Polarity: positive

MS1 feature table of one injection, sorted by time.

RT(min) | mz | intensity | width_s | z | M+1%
12.18 | 291.261 | 2.5e1 | 4 | - | -
12.18 | 144.982 | 1.3e1 | 4 | - | -
12.19 | 454.292 | 3.9e1 | 7 | - | -
12.19 | 184.988 | 3.7e1 | 9 | - | -
12.19 | 371.280 | 2.3e1 | 7 | - | -
12.19 | 100.014 | 1.8e1 | 18 | - | -
12.19 | 184.994 | 4.4e1 | 5 | - | -
12.19 | 396.332 | 2.5e1 | 3 | - | -
12.19 | 145.962 | 1.9e1 | 8 | - | -
12.20 | 158.972 | 3.5e1 | 8 | - | -
12.20 | 115.969 | 3.2e1 | 6 | - | -
12.20 | 366.315 | 2.2e1 | 5 | - | -
12.20 | 128.957 | 2.0e1 | 13 | - | -
12.20 | 201.010 | 1.9e1 | 5 | - | -
12.20 | 142.994 | 1.6e1 | 5 | - | -
12.20 | 158.004 | 1.0e1 | 4 | - | -
12.21 | 498.369 | 1.9e1 | 4 | - | -
12.21 | 101.510 | 1.0e1 | 33 | - | -
12.22 | 154.980 | 3.3e1 | 8 | - | -
12.22 | 350.310 | 1.1e1 | 5 | - | -
12.22 | 114.019 | 8.1e0 | 4 | - | -
12.22 | 107.078 | 6.1e0 | 5 | - | -
12.22 | 164.002 | 6.1e0 | 4 | - | -
12.23 | 165.990 | 1.7e1 | 8 | - | -
12.23 | 156.997 | 1.2e1 | 3 | - | -
12.23 | 111.984 | 1.1e1 | 5 | - | -
12.23 | 367.306 | 6.7e0 | 5 | - | -
12.23 | 542.408 | 5.1e0 | 5 | - | -
12.24 | 140.998 | 3.0e1 | 21 | - | -
12.24 | 112.522 | 2.3e1 | 14 | - | -
12.24 | 305.277 | 1.1e1 | 6 | - | -
12.24 | 108.973 | 5.1e0 | 3 | - | -
12.26 | 159.972 | 1.0e1 | 14 | - | -
12.26 | 493.318 | 6.1e0 | 3 | - | -
12.27 | 201.011 | 1.4e1 | 4 | - | -
12.28 | 137.974 | 1.4e1 | 5 | - | -
12.28 | 144.985 | 1.1e1 | 5 | - | -
12.28 | 124.956 | 7.5e0 | 8 | - | -
12.30 | 115.965 | 3.2e1 | 6 | - | -
12.30 | 117.963 | 1.3e1 | 6 | - | -
12.30 | 153.973 | 1.3e1 | 4 | - | -
12.30 | 178.988 | 9.1e0 | 5 | - | -
12.30 | 125.982 | 7.1e0 | 4 | - | -
12.30 | 108.964 | 6.1e0 | 4 | - | -
12.31 | 110.520 | 6.1e0 | 3 | - | -
12.32 | 243.891 | 1.4e1 | 3 | - | -
12.34 | 102.512 | 7.1e0 | 3 | - | -
12.35 | 128.956 | 2.1e1 | 5 | - | -
12.35 | 101.011 | 9.1e0 | 7 | - | -
12.35 | 101.508 | 9.1e0 | 3 | - | -
12.35 | 108.022 | 6.1e0 | 2 | - | -
12.37 | 156.992 | 2.0e1 | 7 | - | -
12.37 | 284.921 | 8.1e0 | 4 | - | -
12.38 | 130.973 | 1.2e1 | 4 | - | -
12.38 | 138.995 | 8.1e0 | 5 | - | -
12.38 | 371.273 | 8.1e0 | 4 | - | -
12.38 | 600.477 | 7.1e0 | 5 | - | -
12.39 | 113.968 | 4.6e1 | 20 | - | -
12.39 | 143.964 | 4.1e1 | 14 | - | -
12.39 | 124.954 | 7.1e0 | 9 | - | -
12.39 | 102.507 | 6.1e0 | 7 | - | -
12.40 | 117.962 | 1.2e1 | 5 | - | -
12.41 | 223.991 | 2.6e1 | 6 | - | -
12.42 | 114.016 | 6.1e0 | 10 | - | -
12.44 | 512.428 | 1.3e1 | 4 | - | -
12.45 | 165.989 | 2.4e1 | 6 | - | -
12.46 | 115.968 | 3.3e1 | 15 | - | -
12.46 | 140.960 | 2.1e1 | 5 | - | -
12.46 | 137.965 | 1.3e1 | 2 | - | -
12.46 | 100.958 | 5.1e0 | 9 | - | -
12.46 | 523.366 | 2.5e1 | 5 | - | -
12.46 | 112.960 | 9.1e0 | 4 | - | -
12.46 | 327.259 | 6.1e0 | 4 | - | -
12.47 | 145.961 | 1.5e1 | 7 | - | -
12.49 | 101.070 | 1.6e1 | 7 | - | -
12.49 | 100.017 | 1.4e1 | 4 | - | -
12.49 | 110.518 | 8.1e0 | 5 | - | -
12.49 | 102.503 | 6.1e0 | 4 | - | -
12.50 | 143.966 | 3.5e1 | 3 | - | -
12.52 | 186.979 | 2.7e1 | 6 | - | -
12.52 | 101.013 | 9.9e0 | 5 | - | -
12.52 | 185.999 | 7.1e0 | 6 | - | -
12.53 | 141.002 | 3.0e1 | 7 | - | -
12.53 | 165.987 | 1.8e1 | 4 | - | -
12.53 | 145.957 | 1.6e1 | 7 | - | -
12.53 | 313.913 | 9.9e0 | 5 | - | -
12.53 | 144.987 | 9.1e0 | 4 | - | -
12.53 | 149.981 | 7.1e0 | 3 | - | -
12.53 | 169.987 | 6.8e0 | 4 | - | -
12.53 | 109.521 | 5.1e0 | 6 | - | -
12.54 | 117.965 | 1.4e1 | 3 | - | -
12.54 | 178.997 | 9.1e0 | 7 | - | -
12.55 | 101.075 | 2.0e1 | 6 | - | -
12.55 | 204.976 | 5.1e0 | 5 | - | -
12.56 | 143.961 | 4.0e1 | 4 | - | -
12.57 | 142.990 | 2.1e1 | 7 | - | -
12.57 | 137.971 | 1.2e1 | 4 | - | -
12.57 | 159.970 | 1.0e1 | 4 | - | -
12.57 | 127.978 | 6.1e0 | 4 | - | -
12.57 | 149.959 | 7.8e0 | 5 | - | -
12.58 | 165.992 | 2.4e1 | 5 | - | -
12.58 | 337.277 | 2.0e1 | 2 | - | -
12.58 | 482.407 | 5.1e0 | 3 | - | -
12.59 | 473.356 | 1.5e1 | 4 | - | -
12.59 | 142.960 | 5.1e0 | 5 | - | -
12.60 | 241.891 | 2.4e1 | 5 | - | -
12.60 | 115.972 | 2.3e1 | 3 | - | -
12.60 | 491.279 | 8.2e0 | 5 | - | -
12.61 | 149.030 | 2.7e1 | 9 | - | -
12.62 | 101.968 | 5.1e0 | 7 | - | -
12.63 | 140.957 | 1.7e1 | 6 | - | -
12.63 | 101.071 | 1.1e1 | 3 | - | -
12.63 | 102.125 | 7.7e0 | 4 | - | -
12.64 | 158.965 | 2.6e1 | 8 | - | -
12.64 | 512.426 | 1.9e1 | 5 | - | -
12.66 | 138.977 | 1.5e1 | 6 | - | -
12.66 | 182.188 | 5.1e0 | 5 | - | -
12.67 | 115.966 | 2.5e1 | 3 | - | -
12.67 | 144.997 | 9.6e0 | 4 | - | -
12.67 | 183.972 | 8.1e0 | 6 | - | -
12.67 | 112.969 | 8.1e0 | 4 | - | -
12.68 | 158.970 | 2.6e1 | 6 | - | -
12.68 | 149.957 | 1.2e1 | 2 | - | -
12.68 | 244.882 | 5.1e0 | 5 | - | -
12.68 | 110.021 | 4.3e1 | 129 | - | -
12.68 | 491.285 | 1.1e1 | 6 | - | -
12.68 | 171.155 | 5.1e0 | 3 | - | -
12.70 | 452.369 | 7.7e0 | 5 | - | -
12.70 | 158.022 | 6.1e0 | 4 | - | -
12.70 | 340.357 | 6.1e0 | 4 | - | -
12.71 | 473.350 | 1.8e1 | 9 | - | -
12.71 | 130.973 | 9.1e0 | 4 | - | -
12.72 | 186.980 | 3.3e1 | 5 | - | -
12.72 | 223.992 | 3.1e1 | 3 | - | -
12.72 | 125.971 | 1.7e1 | 7 | - | -
12.73 | 245.887 | 1.1e1 | 7 | - | -
12.73 | 286.909 | 7.4e0 | 4 | - | -
12.74 | 140.954 | 1.3e1 | 4 | - | -
12.74 | 241.887 | 2.8e1 | 6 | - | -
12.75 | 113.019 | 2.6e1 | 18 | - | -
12.75 | 509.296 | 2.2e1 | 6 | - | -
12.75 | 145.956 | 1.8e1 | 3 | - | -
12.75 | 117.958 | 6.1e0 | 4 | - | -
12.76 | 156.992 | 1.4e1 | 9 | - | -
12.76 | 102.095 | 1.3e1 | 8 | - | -
12.77 | 183.975 | 1.2e1 | 3 | - | -
12.77 | 102.131 | 8.1e0 | 9 | - | -
12.77 | 149.957 | 5.6e0 | 3 | - | -
12.78 | 163.994 | 1.0e1 | 4 | - | -
12.78 | 169.979 | 5.1e0 | 3 | - | -
12.79 | 429.327 | 2.5e1 | 6 | 1 | 36
12.79 | 101.510 | 1.1e1 | 8 | - | -
12.79 | 138.983 | 1.0e1 | 4 | - | -
12.79 | 159.975 | 6.1e0 | 6 | - | -
12.79 | 114.979 | 5.1e0 | 6 | - | -
12.79 | 110.519 | 5.1e0 | 5 | - | -
12.79 | 165.990 | 2.4e1 | 4 | - | -
12.79 | 101.075 | 1.2e1 | 11 | - | -
12.79 | 113.519 | 6.1e0 | 5 | - | -
12.79 | 563.195 | 6.1e0 | 4 | - | -
12.81 | 140.958 | 2.4e1 | 5 | - | -
12.81 | 335.262 | 7.1e0 | 5 | - | -
12.81 | 155.984 | 5.1e0 | 5 | - | -
12.82 | 223.997 | 3.1e1 | 11 | - | -
12.82 | 127.974 | 5.1e0 | 5 | - | -
12.83 | 193.006 | 5.1e0 | 4 | - | -
12.83 | 153.955 | 5.1e0 | 5 | - | -
12.84 | 145.956 | 2.4e1 | 4 | - | -
12.84 | 165.996 | 1.9e1 | 3 | - | -
12.85 | 137.965 | 1.5e1 | 12 | - | -
12.85 | 117.961 | 1.2e1 | 4 | - | -
12.85 | 101.967 | 7.1e0 | 4 | - | -
12.85 | 112.520 | 2.7e1 | 37 | - | -
12.86 | 429.320 | 2.3e1 | 7 | - | -
12.86 | 101.016 | 9.1e0 | 8 | - | -
12.87 | 140.998 | 3.2e1 | 10 | - | -
12.87 | 159.966 | 6.1e0 | 5 | - | -
12.87 | 169.987 | 5.1e0 | 6 | - | -
12.88 | 254.913 | 6.1e0 | 4 | - | -
12.89 | 108.963 | 1.1e1 | 2 | - | -
12.89 | 149.988 | 8.1e0 | 3 | - | -
12.90 | 282.904 | 8.7e0 | 4 | - | -
12.90 | 239.900 | 5.6e0 | 5 | - | -
12.90 | 115.970 | 2.9e1 | 14 | - | -
12.91 | 154.970 | 2.4e1 | 11 | - | -
12.91 | 665.142 | 5.1e0 | 8 | - | -
12.92 | 128.954 | 1.5e1 | 11 | - | -
12.93 | 256.923 | 1.3e1 | 4 | - | -
12.94 | 385.294 | 1.9e1 | 7 | - | -
12.95 | 140.961 | 2.5e1 | 6 | - | -
12.95 | 491.287 | 8.1e0 | 4 | - | -
12.95 | 114.017 | 8.1e0 | 4 | - | -
12.95 | 125.968 | 1.4e1 | 6 | - | -
12.97 | 100.017 | 1.6e1 | 3 | - | -
12.97 | 137.969 | 1.2e1 | 5 | - | -
12.98 | 243.889 | 3.1e1 | 5 | - | -
12.98 | 141.001 | 2.9e1 | 10 | - | -
12.99 | 101.069 | 1.3e1 | 6 | - | -
12.99 | 101.512 | 1.0e1 | 4 | - | -
12.99 | 159.971 | 7.1e0 | 4 | - | -
12.99 | 563.223 | 6.1e0 | 5 | - | -
13.01 | 145.959 | 2.3e1 | 20 | - | -
13.01 | 165.983 | 1.7e1 | 5 | - | -
13.01 | 112.967 | 8.6e0 | 3 | - | -
13.01 | 102.098 | 8.0e0 | 5 | - | -
13.02 | 125.972 | 1.5e1 | 4 | - | -
13.04 | 363.311 | 8.1e0 | 5 | - | -
13.05 | 243.894 | 3.0e1 | 4 | - | -
13.05 | 101.075 | 1.6e1 | 7 | - | -
13.05 | 108.025 | 6.1e0 | 4 | - | -
13.06 | 102.133 | 7.0e0 | 3 | - | -
13.06 | 140.997 | 3.3e1 | 5 | - | -
13.06 | 110.519 | 6.1e0 | 3 | - | -
13.08 | 125.970 | 1.4e1 | 2 | - | -
13.08 | 313.904 | 1.1e1 | 5 | - | -
13.08 | 107.075 | 6.1e0 | 6 | - | -
13.09 | 102.094 | 8.1e0 | 7 | - | -
13.10 | 101.969 | 6.1e0 | 4 | - | -
13.11 | 109.520 | 7.1e0 | 6 | - | -
13.12 | 158.973 | 2.2e1 | 5 | - | -
13.12 | 130.973 | 5.3e0 | 3 | - | -
13.12 | 144.987 | 1.3e1 | 3 | - | -
13.12 | 117.964 | 1.2e1 | 5 | - | -
13.12 | 124.959 | 1.0e1 | 5 | - | -
13.13 | 113.968 | 3.9e1 | 28 | - | -
13.13 | 114.017 | 1.0e1 | 10 | - | -
13.13 | 149.992 | 9.4e0 | 6 | - | -
13.13 | 125.961 | 9.0e0 | 3 | - | -
13.14 | 186.979 | 3.3e1 | 7 | - | -
13.14 | 110.976 | 9.1e0 | 4 | - | -
13.14 | 282.917 | 8.9e0 | 3 | - | -
13.14 | 258.913 | 8.1e0 | 4 | - | -
13.15 | 108.962 | 1.1e1 | 4 | - | -
13.15 | 151.986 | 1.0e1 | 5 | - | -
13.17 | 128.953 | 8.1e0 | 5 | - | -
13.17 | 112.975 | 1.0e1 | 4 | - | -
13.18 | 141.002 | 3.2e1 | 9 | - | -
13.18 | 101.507 | 1.3e1 | 8 | - | -
13.19 | 154.977 | 3.8e1 | 7 | - | -
13.19 | 179.003 | 8.7e0 | 4 | - | -
13.20 | 224.994 | 1.1e1 | 8 | - | -
13.20 | 272.883 | 6.1e0 | 4 | - | -
13.21 | 341.898 | 8.1e0 | 3 | - | -
13.22 | 491.286 | 1.8e1 | 5 | - | -
13.22 | 153.963 | 1.3e1 | 5 | - | -
13.23 | 117.964 | 1.4e1 | 6 | - | -
13.23 | 300.996 | 7.1e0 | 4 | - | -
13.23 | 178.993 | 1.1e1 | 6 | - | -
13.23 | 183.970 | 1.0e1 | 5 | - | -
13.23 | 126.968 | 6.4e0 | 6 | - | -
13.24 | 158.966 | 1.8e1 | 8 | - | -
13.25 | 539.194 | 3.8e1 | 10 | - | -
13.25 | 101.073 | 1.5e1 | 6 | - | -
13.25 | 144.990 | 1.4e1 | 6 | - | -
13.25 | 538.188 | 8.1e0 | 5 | - | -
13.26 | 578.199 | 1.7e1 | 8 | - | -
13.26 | 149.024 | 1.0e1 | 4 | - | -
13.27 | 186.985 | 3.7e1 | 7 | - | -
13.27 | 115.969 | 3.2e1 | 8 | - | -
13.27 | 112.521 | 3.0e1 | 15 | - | -
13.27 | 491.278 | 1.6e1 | 6 | - | -
13.27 | 153.951 | 5.1e0 | 2 | - | -
13.28 | 114.021 | 7.6e0 | 2 | - | -
13.28 | 302.982 | 2.5e1 | 10 | - | -
13.28 | 509.288 | 1.0e1 | 8 | - | -
13.29 | 578.183 | 1.6e1 | 3 | - | -
13.29 | 506.267 | 5.1e0 | 5 | - | -
13.30 | 145.958 | 1.8e1 | 3 | - | -
13.30 | 487.365 | 1.5e1 | 4 | - | -
13.30 | 536.186 | 1.2e1 | 4 | - | -
13.31 | 141.985 | 3.7e1 | 5 | - | -
13.31 | 165.991 | 2.4e1 | 18 | - | -
13.31 | 154.973 | 2.4e1 | 6 | - | -
13.31 | 270.100 | 2.2e1 | 7 | - | -
13.31 | 101.010 | 1.1e1 | 3 | - | -
13.32 | 142.999 | 1.5e1 | 4 | - | -
13.32 | 108.965 | 7.1e0 | 7 | - | -
13.33 | 115.968 | 3.0e1 | 38 | - | -
13.33 | 243.894 | 2.2e1 | 3 | - | -
13.33 | 537.200 | 2.0e1 | 7 | - | -
13.33 | 313.903 | 1.6e1 | 4 | - | -
13.34 | 114.015 | 1.4e1 | 5 | - | -
13.34 | 102.094 | 1.2e1 | 6 | - | -
13.34 | 242.886 | 7.1e0 | 7 | - | -
13.34 | 112.522 | 3.3e1 | 8 | - | -
13.34 | 483.283 | 3.1e1 | 8 | - | -
13.34 | 244.894 | 9.2e0 | 3 | - | -
13.34 | 286.914 | 8.0e0 | 5 | - | -
13.35 | 101.075 | 1.8e1 | 7 | - | -
13.35 | 158.968 | 1.4e1 | 5 | - | -
13.36 | 448.250 | 1.1e1 | 10 | - | -
13.36 | 201.013 | 1.0e1 | 5 | - | -
13.36 | 282.908 | 6.1e0 | 6 | - | -
13.37 | 100.014 | 1.7e1 | 8 | - | -
13.37 | 142.991 | 1.7e1 | 4 | - | -
13.37 | 285.911 | 7.1e0 | 4 | - | -
13.38 | 115.972 | 2.7e1 | 5 | - | -
13.38 | 145.959 | 2.3e1 | 4 | - | -
13.39 | 223.998 | 3.3e1 | 6 | - | -
13.39 | 108.969 | 1.0e1 | 3 | - | -
13.39 | 163.991 | 1.0e1 | 5 | - | -
13.39 | 128.960 | 9.1e0 | 8 | - | -
13.39 | 443.346 | 1.1e1 | 4 | - | -
13.39 | 542.202 | 7.1e0 | 4 | - | -
13.40 | 149.025 | 9.1e0 | 4 | - | -
13.41 | 140.999 | 3.7e1 | 8 | - | -
13.41 | 241.889 | 3.3e1 | 10 | - | -
13.41 | 578.198 | 1.4e1 | 7 | - | -
13.41 | 178.996 | 8.7e0 | 6 | - | -
13.44 | 186.982 | 3.1e1 | 5 | - | -
13.44 | 505.263 | 2.4e1 | 4 | - | -
13.45 | 165.989 | 3.0e1 | 13 | - | -
13.46 | 302.986 | 1.6e1 | 3 | - | -
13.47 | 483.278 | 2.5e1 | 5 | - | -
13.47 | 140.959 | 2.2e1 | 7 | - | -
13.47 | 300.982 | 1.2e1 | 6 | - | -
13.47 | 153.966 | 8.4e0 | 4 | - | -
13.48 | 111.117 | 7.1e0 | 7 | - | -
13.48 | 100.963 | 6.0e0 | 3 | - | -
13.49 | 100.014 | 2.3e1 | 9 | - | -
13.49 | 108.966 | 7.1e0 | 7 | - | -
13.49 | 183.960 | 7.1e0 | 5 | - | -
13.49 | 254.912 | 5.9e0 | 7 | - | -
13.50 | 284.923 | 1.4e1 | 5 | - | -
13.51 | 101.508 | 1.3e1 | 3 | - | -
13.51 | 538.206 | 6.1e0 | 5 | - | -
13.54 | 491.282 | 1.2e1 | 3 | - | -
13.54 | 102.131 | 9.1e0 | 4 | - | -
13.55 | 241.891 | 2.7e1 | 4 | - | -
13.55 | 137.973 | 1.6e1 | 8 | - | -
13.55 | 102.511 | 7.1e0 | 4 | - | -
13.56 | 101.073 | 2.0e1 | 15 | - | -
13.56 | 125.976 | 1.1e1 | 3 | - | -
13.56 | 270.107 | 2.6e1 | 7 | - | -
13.56 | 185.986 | 1.3e1 | 5 | - | -
13.57 | 186.981 | 3.8e1 | 5 | - | -
13.57 | 243.890 | 3.5e1 | 10 | - | -
13.57 | 312.267 | 3.1e1 | 7 | - | -
13.57 | 483.281 | 2.4e1 | 5 | - | -
13.58 | 138.979 | 1.5e1 | 4 | - | -
13.58 | 639.173 | 1.1e1 | 5 | - | -
13.58 | 178.992 | 1.1e1 | 4 | - | -
13.59 | 447.256 | 4.0e1 | 13 | - | -
13.59 | 505.264 | 2.3e1 | 7 | - | -
13.61 | 186.986 | 3.2e1 | 5 | - | -
13.61 | 140.961 | 1.6e1 | 5 | - | -
13.61 | 482.431 | 8.1e0 | 5 | - | -
13.61 | 124.966 | 7.1e0 | 4 | - | -
13.61 | 223.999 | 3.5e1 | 6 | - | -
13.61 | 241.889 | 2.6e1 | 3 | - | -
13.61 | 100.958 | 1.1e1 | 5 | - | -
13.61 | 271.097 | 7.1e0 | 5 | - | -
13.62 | 100.016 | 2.5e1 | 11 | - | -
13.62 | 137.967 | 2.0e1 | 6 | - | -
13.63 | 102.133 | 8.1e0 | 11 | - | -
13.64 | 465.267 | 4.7e1 | 4 | - | -
13.64 | 270.603 | 5.1e0 | 4 | - | -
13.65 | 145.957 | 2.2e1 | 3 | - | -
13.65 | 284.920 | 1.9e1 | 10 | - | -
13.65 | 487.379 | 6.1e0 | 3 | - | -
13.67 | 156.993 | 1.3e1 | 5 | - | -
13.67 | 702.542 | 1.1e1 | 4 | - | -
13.67 | 102.513 | 5.1e0 | 3 | - | -
13.69 | 109.517 | 5.1e0 | 4 | - | -
13.70 | 101.510 | 1.5e1 | 4 | - | -
13.70 | 125.971 | 1.3e1 | 4 | - | -
13.70 | 483.261 | 1.2e1 | 3 | - | -
13.70 | 341.908 | 5.1e0 | 4 | - | -
13.71 | 243.889 | 3.8e1 | 7 | - | -
13.71 | 138.978 | 1.5e1 | 6 | - | -
13.72 | 137.970 | 2.8e1 | 3 | - | -
13.72 | 178.990 | 1.4e1 | 7 | - | -
13.73 | 186.981 | 3.1e1 | 3 | - | -
13.73 | 834.599 | 6.1e0 | 3 | - | -
13.74 | 178.997 | 1.5e1 | 9 | - | -
13.75 | 165.990 | 2.4e1 | 10 | - | -
13.75 | 505.271 | 5.1e0 | 4 | - | -
13.76 | 243.895 | 3.9e1 | 5 | - | -
13.78 | 114.018 | 1.1e1 | 6 | - | -
13.78 | 101.971 | 8.1e0 | 4 | - | -
13.78 | 223.991 | 4.2e1 | 6 | - | -
13.78 | 165.995 | 2.4e1 | 3 | - | -
13.78 | 313.911 | 1.2e1 | 4 | - | -
13.79 | 142.992 | 2.0e1 | 4 | - | -
13.80 | 145.961 | 2.9e1 | 4 | - | -
13.80 | 158.969 | 1.2e1 | 5 | - | -
13.81 | 186.986 | 3.9e1 | 4 | - | -
13.81 | 284.911 | 2.2e1 | 4 | - | -
13.81 | 100.018 | 1.9e1 | 6 | - | -
13.81 | 101.011 | 1.4e1 | 3 | - | -
13.81 | 438.394 | 1.1e1 | 4 | - | -
13.81 | 153.954 | 5.7e0 | 6 | - | -
13.82 | 138.979 | 1.6e1 | 5 | - | -
13.83 | 225.001 | 8.1e0 | 5 | - | -
13.83 | 746.559 | 1.8e1 | 7 | - | -
13.84 | 113.016 | 2.8e1 | 5 | - | -
13.84 | 156.996 | 1.6e1 | 3 | - | -
13.84 | 102.035 | 5.1e0 | 5 | - | -
13.85 | 241.892 | 3.4e1 | 5 | - | -
13.85 | 163.995 | 7.1e0 | 5 | - | -
